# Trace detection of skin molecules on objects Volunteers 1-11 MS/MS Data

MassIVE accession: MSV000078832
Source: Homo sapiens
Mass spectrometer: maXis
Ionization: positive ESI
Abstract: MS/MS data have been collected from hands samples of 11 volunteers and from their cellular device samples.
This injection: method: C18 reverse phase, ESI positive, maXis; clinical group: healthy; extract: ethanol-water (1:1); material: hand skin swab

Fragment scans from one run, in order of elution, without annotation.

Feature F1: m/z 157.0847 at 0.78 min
strong, 30-100%:
157.0833
medium, 10-30%:
133.9790
weak, 0-10%:
76.9658, 80.0371, 94.0733, 96.0259, 110.0092, 115.9683, 124.9727, 125.0026, 128.9525, 136.0130, 142.9810, 146.9595

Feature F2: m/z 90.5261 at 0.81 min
strong, 30-100%:
79.0176, 88.0227
medium, 10-30%:
87.9868, 88.0820

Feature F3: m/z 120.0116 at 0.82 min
strong, 30-100%:
78.9873, 96.9794, 97.9947, 102.9665, 110.0510, 116.0006, 117.0246, 120.0145
medium, 10-30%:
84.9612

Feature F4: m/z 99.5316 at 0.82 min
strong, 30-100%:
79.0191, 88.0212, 97.0258

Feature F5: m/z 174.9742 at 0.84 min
strong, 30-100%:
154.0224, 157.0294, 158.0079, 174.9745
medium, 10-30%:
115.9598, 117.0396, 129.0192, 134.9851, 143.0463, 146.9596, 156.9712, 157.9621, 163.0111
weak, 0-10%:
137.9240

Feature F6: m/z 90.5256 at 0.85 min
strong, 30-100%:
79.0178, 88.0225
medium, 10-30%:
88.5721, 88.7176
weak, 0-10%:
79.3464, 88.0520

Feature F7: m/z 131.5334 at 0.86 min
strong, 30-100%:
85.0050, 86.0590, 113.9637, 118.0465, 128.0158

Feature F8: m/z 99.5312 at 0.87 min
strong, 30-100%:
88.0219

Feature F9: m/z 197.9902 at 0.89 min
strong, 30-100%:
139.0848, 156.9611, 158.9584, 174.9708, 176.9771, 180.9441, 193.9831
medium, 10-30%:
85.9612, 128.9558, 143.0128, 151.0403, 158.0068, 161.1372, 192.9871

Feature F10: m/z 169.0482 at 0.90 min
strong, 30-100%:
86.9617, 152.9554, 169.0458
medium, 10-30%:
110.0050, 134.9388, 146.9908

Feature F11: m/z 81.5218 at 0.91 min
strong, 30-100%:
78.9978, 79.0167, 79.2136

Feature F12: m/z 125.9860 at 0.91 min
strong, 30-100%:
84.9585, 115.0341, 124.0523
medium, 10-30%:
84.0760, 86.0590, 114.9361, 123.9574
weak, 0-10%:
94.1061
